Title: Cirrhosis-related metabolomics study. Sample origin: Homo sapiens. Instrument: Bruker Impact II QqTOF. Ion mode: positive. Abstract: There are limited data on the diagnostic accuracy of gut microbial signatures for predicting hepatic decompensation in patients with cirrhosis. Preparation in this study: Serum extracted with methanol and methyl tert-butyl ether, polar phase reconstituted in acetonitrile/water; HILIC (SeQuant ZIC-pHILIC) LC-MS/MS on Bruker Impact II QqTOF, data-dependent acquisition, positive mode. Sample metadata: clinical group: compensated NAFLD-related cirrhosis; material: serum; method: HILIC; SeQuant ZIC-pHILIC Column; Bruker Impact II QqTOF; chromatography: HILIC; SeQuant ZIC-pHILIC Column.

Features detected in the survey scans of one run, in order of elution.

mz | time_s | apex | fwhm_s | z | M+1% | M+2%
288.929 | 1104 | 9.0e2 | 26 | - | - | -
566.848 | 1104 | 5.7e2 | 12 | - | - | -
632.874 | 1107 | 8.4e2 | 21 | - | - | -
400.881 | 1107 | 7.9e2 | 15 | - | - | -
648.850 | 1107 | 6.1e2 | 11 | - | - | -
550.873 | 1110 | 9.9e2 | 16 | - | - | -
288.888 | 1110 | 8.5e2 | 21 | - | - | -
580.859 | 1110 | 7.3e2 | 15 | - | - | -
284.161 | 1110 | 5.6e2 | 10 | - | - | -
156.042 | 1110 | 2.4e3 | 43 | - | - | -
318.878 | 1110 | 7.8e2 | 11 | - | - | -
730.859 | 1110 | 4.5e2 | 4 | - | - | -
272.915 | 1111 | 6.0e2 | 26 | - | - | -
116.071 | 1111 | 5.5e2 | 3 | - | - | -
304.863 | 1113 | 5.0e2 | 5 | - | - | -
112.896 | 1114 | 4.7e2 | 3 | - | - | -
124.922 | 1115 | 1.1e3 | 29 | - | - | -
82.026 | 1115 | 5.0e2 | 4 | - | - | -
220.901 | 1116 | 1.0e3 | 23 | - | - | -
175.028 | 1116 | 5.5e2 | 12 | - | - | -
304.900 | 1117 | 4.2e2 | 2 | - | - | -
318.879 | 1117 | 6.9e2 | 5 | - | - | -
158.996 | 1117 | 4.7e2 | 5 | - | - | -
90.977 | 1120 | 5.5e2 | 7 | - | - | -
277.013 | 1124 | 4.8e2 | 7 | - | - | -
246.208 | 1127 | 5.4e2 | 5 | - | - | -
116.071 | 1127 | 4.5e2 | 5 | - | - | -
277.013 | 1131 | 7.6e2 | 16 | - | - | -
175.027 | 1131 | 6.0e2 | 12 | - | - | -
90.976 | 1133 | 4.5e2 | 4 | - | - | -
155.974 | 1134 | 1.3e3 | 26 | - | - | -
172.989 | 1135 | 4.6e2 | 3 | - | - | -
202.969 | 1135 | 4.6e2 | 5 | - | - | -
311.200 | 1136 | 6.2e2 | 12 | - | - | -
173.985 | 1138 | 6.7e2 | 13 | - | - | -
112.895 | 1138 | 4.4e2 | 3 | - | - | -
158.996 | 1139 | 5.1e2 | 5 | - | - | -
116.071 | 1139 | 5.3e2 | 11 | - | - | -
132.102 | 1142 | 6.8e2 | 12 | - | - | -
90.976 | 1142 | 4.9e2 | 4 | - | - | -
217.037 | 1144 | 6.3e2 | 12 | - | - | -
147.112 | 1144 | 4.8e2 | 6 | - | - | -
315.233 | 1146 | 6.0e2 | 5 | - | - | -
311.199 | 1148 | 6.2e2 | 7 | - | - | -
186.995 | 1148 | 5.2e2 | 9 | - | - | -
305.967 | 1148 | 4.0e2 | 4 | - | - | -
147.112 | 1148 | 5.5e2 | 3 | - | - | -
277.014 | 1149 | 5.8e2 | 8 | - | - | -
175.120 | 1149 | 4.4e2 | 5 | - | - | -
315.230 | 1151 | 8.0e2 | 4 | - | - | -
120.966 | 1151 | 7.3e2 | 4 | - | - | -
246.206 | 1155 | 9.8e2 | 17 | - | - | -
175.027 | 1158 | 8.2e2 | 37 | - | - | -
311.200 | 1161 | 5.9e2 | 13 | - | - | -
73.064 | 1161 | 5.0e2 | 4 | - | - | -
305.966 | 1163 | 4.6e2 | 5 | - | - | -
82.026 | 1165 | 1.2e3 | 15 | - | - | -
173.985 | 1165 | 5.8e2 | 22 | - | - | -
158.996 | 1166 | 5.5e2 | 8 | - | - | -
277.013 | 1168 | 6.4e2 | 12 | - | - | -
186.995 | 1168 | 5.1e2 | 7 | - | - | -
73.065 | 1168 | 4.8e2 | 3 | - | - | -
315.231 | 1169 | 5.5e2 | 14 | - | - | -
217.039 | 1171 | 5.0e2 | 2 | - | - | -
130.087 | 1172 | 4.5e2 | 5 | - | - | -
315.231 | 1175 | 4.7e2 | 2 | - | - | -
305.967 | 1177 | 6.8e2 | 7 | - | - | -
277.012 | 1177 | 4.7e2 | 6 | - | - | -
140.068 | 1177 | 9.7e2 | 33 | - | - | -
217.038 | 1177 | 5.1e2 | 7 | - | - | -
315.233 | 1178 | 6.3e2 | 8 | - | - | -
173.984 | 1179 | 8.4e2 | 18 | - | - | -
132.102 | 1179 | 6.0e2 | 6 | - | - | -
98.975 | 1182 | 1.7e3 | 80 | - | - | -
724.880 | 1182 | 8.0e2 | 14 | - | - | -
177.007 | 1182 | 5.1e2 | 5 | - | - | -
73.065 | 1184 | 4.7e2 | 4 | - | - | -
116.986 | 1185 | 4.6e2 | 5 | - | - | -
163.017 | 1188 | 3.9e2 | 6 | - | - | -
217.037 | 1188 | 7.2e2 | 4 | - | - | -
116.985 | 1189 | 5.4e2 | 2 | - | - | -
147.112 | 1189 | 6.5e2 | 3 | - | - | -
158.996 | 1190 | 6.3e2 | 5 | - | - | -
128.070 | 1190 | 4.6e2 | 4 | - | - | -
217.037 | 1191 | 4.9e2 | 2 | - | - | -
305.967 | 1192 | 6.6e2 | 18 | - | - | -
132.102 | 1195 | 5.6e2 | 3 | - | - | -
177.006 | 1195 | 6.7e2 | 4 | - | - | -
311.200 | 1196 | 6.2e2 | 16 | - | - | -
217.038 | 1196 | 6.4e2 | 5 | - | - | -
125.071 | 1196 | 5.3e2 | 7 | - | - | -
277.014 | 1196 | 6.7e2 | 17 | - | - | -
315.231 | 1197 | 7.8e2 | 5 | - | - | -
329.211 | 1198 | 5.0e2 | 4 | - | - | -
73.065 | 1199 | 6.7e2 | 6 | - | - | -
132.101 | 1199 | 3.6e2 | 3 | - | - | -
173.984 | 1199 | 7.9e2 | 37 | - | - | -
158.995 | 1200 | 6.2e2 | 7 | - | - | -
177.006 | 1200 | 5.7e2 | 4 | - | - | -
305.967 | 1204 | 7.2e2 | 26 | - | - | -
158.996 | 1205 | 5.3e2 | 9 | - | - | -
277.012 | 1206 | 5.8e2 | 5 | - | - | -
130.086 | 1211 | 3.7e2 | 4 | - | - | -
116.071 | 1213 | 7.2e2 | 9 | - | - | -
277.013 | 1216 | 5.5e2 | 6 | - | - | -
157.017 | 1216 | 1.3e3 | 4 | - | - | -
158.996 | 1220 | 7.0e2 | 12 | - | - | -
132.102 | 1221 | 6.6e2 | 2 | - | - | -
116.986 | 1221 | 5.2e2 | 10 | - | - | -
315.231 | 1222 | 7.4e2 | 24 | - | - | -
128.071 | 1222 | 4.6e2 | 2 | - | - | -
163.018 | 1222 | 7.5e2 | 18 | - | - | -
177.006 | 1223 | 4.1e2 | 5 | - | - | -
73.065 | 1224 | 6.3e2 | 3 | - | - | -
172.990 | 1225 | 4.7e2 | 3 | - | - | -
175.027 | 1227 | 8.3e2 | 29 | - | - | -
311.199 | 1227 | 8.9e2 | 22 | - | - | -
128.070 | 1227 | 4.2e2 | 3 | - | - | -
132.102 | 1229 | 6.5e2 | 4 | - | - | -
217.037 | 1229 | 5.0e2 | 3 | - | - | -
116.986 | 1230 | 4.9e2 | 2 | - | - | -
246.206 | 1230 | 8.3e2 | 42 | - | - | -
329.210 | 1231 | 4.5e2 | 3 | - | - | -
217.039 | 1232 | 6.2e2 | 3 | - | - | -
173.984 | 1235 | 4.4e2 | 4 | - | - | -
128.070 | 1235 | 4.2e2 | 2 | - | - | -
246.204 | 1238 | 7.4e2 | 4 | - | - | -
172.988 | 1238 | 5.2e2 | 2 | - | - | -
128.071 | 1239 | 4.8e2 | 3 | - | - | -
158.996 | 1239 | 5.6e2 | 18 | - | - | -
329.211 | 1242 | 4.2e2 | 3 | - | - | -
73.065 | 1242 | 7.5e2 | 2 | - | - | -
172.989 | 1244 | 5.9e2 | 3 | - | - | -
125.071 | 1245 | 6.1e2 | 8 | - | - | -
311.202 | 1245 | 6.8e2 | 11 | - | - | -
246.207 | 1247 | 6.2e2 | 5 | - | - | -
315.231 | 1249 | 6.5e2 | 39 | - | - | -
277.014 | 1249 | 6.2e2 | 15 | - | - | -
128.071 | 1249 | 5.2e2 | 7 | - | - | -
132.102 | 1252 | 4.5e2 | 3 | - | - | -
172.989 | 1252 | 3.9e2 | 7 | - | - | -
158.996 | 1253 | 5.9e2 | 9 | - | - | -
311.199 | 1258 | 7.7e2 | 19 | - | - | -
73.065 | 1259 | 7.0e2 | 6 | - | - | -
163.018 | 1260 | 6.6e2 | 4 | - | - | -
246.206 | 1261 | 7.4e2 | 18 | - | - | -
219.053 | 1263 | 5.2e2 | 5 | - | - | -
177.007 | 1265 | 6.2e2 | 12 | - | - | -
305.966 | 1265 | 1.0e3 | 10 | - | - | -
73.065 | 1266 | 5.6e2 | 5 | - | - | -
128.069 | 1266 | 3.9e2 | 2 | - | - | -
329.213 | 1267 | 4.9e2 | 3 | - | - | -
217.038 | 1269 | 6.9e2 | 15 | - | - | -
175.027 | 1269 | 8.5e2 | 33 | - | - | -
163.018 | 1270 | 6.1e2 | 9 | - | - | -
73.065 | 1271 | 4.7e2 | 4 | - | - | -
315.232 | 1272 | 7.0e2 | 12 | - | - | -
140.068 | 1272 | 7.4e2 | 26 | - | - | -
163.018 | 1273 | 6.5e2 | 4 | - | - | -
277.013 | 1273 | 4.9e2 | 3 | - | - | -
173.983 | 1274 | 5.4e2 | 3 | - | - | -
116.986 | 1275 | 4.1e2 | 7 | - | - | -
177.007 | 1275 | 5.0e2 | 6 | - | - | -
158.996 | 1276 | 5.4e2 | 7 | - | - | -
125.071 | 1278 | 4.4e2 | 4 | - | - | -
116.986 | 1280 | 4.1e2 | 3 | - | - | -
132.101 | 1281 | 4.0e2 | 3 | - | - | -
246.205 | 1283 | 6.1e2 | 4 | - | - | -
305.967 | 1285 | 9.0e2 | 14 | - | - | -
277.014 | 1286 | 4.7e2 | 9 | - | - | -
125.070 | 1287 | 8.2e2 | 4 | - | - | -
305.963 | 1287 | 7.6e2 | 2 | - | - | -
311.200 | 1288 | 7.4e2 | 35 | - | - | -
177.007 | 1288 | 5.0e2 | 11 | - | - | -
217.037 | 1288 | 8.5e2 | 23 | - | - | -
173.985 | 1289 | 7.1e2 | 23 | - | - | -
116.986 | 1290 | 6.9e2 | 5 | - | - | -
177.005 | 1292 | 4.7e2 | 4 | - | - | -
140.067 | 1294 | 6.4e2 | 8 | - | - | -
82.026 | 1295 | 9.5e2 | 32 | - | - | -
315.232 | 1295 | 8.0e2 | 6 | - | - | -
73.065 | 1296 | 6.0e2 | 8 | - | - | -
125.071 | 1297 | 7.3e2 | 3 | - | - | -
163.018 | 1297 | 7.2e2 | 26 | - | - | -
116.070 | 1297 | 4.5e2 | 4 | - | - | -
177.007 | 1300 | 4.5e2 | 2 | - | - | -
246.206 | 1301 | 5.6e2 | 2 | - | - | -
140.068 | 1302 | 7.6e2 | 9 | - | - | -
173.986 | 1304 | 6.9e2 | 1 | - | - | -
172.988 | 1304 | 5.1e2 | 2 | - | - | -
217.038 | 1304 | 5.1e2 | 3 | - | - | -
126.055 | 1307 | 5.2e2 | 4 | - | - | -
246.206 | 1308 | 6.8e2 | 6 | - | - | -
128.071 | 1308 | 6.0e2 | 7 | - | - | -
116.986 | 1308 | 5.1e2 | 7 | - | - | -
158.996 | 1309 | 7.9e2 | 41 | - | - | -
132.101 | 1309 | 6.1e2 | 2 | - | - | -
177.007 | 1309 | 6.1e2 | 9 | - | - | -
217.038 | 1310 | 4.5e2 | 3 | - | - | -
305.967 | 1310 | 8.0e2 | 6 | - | - | -
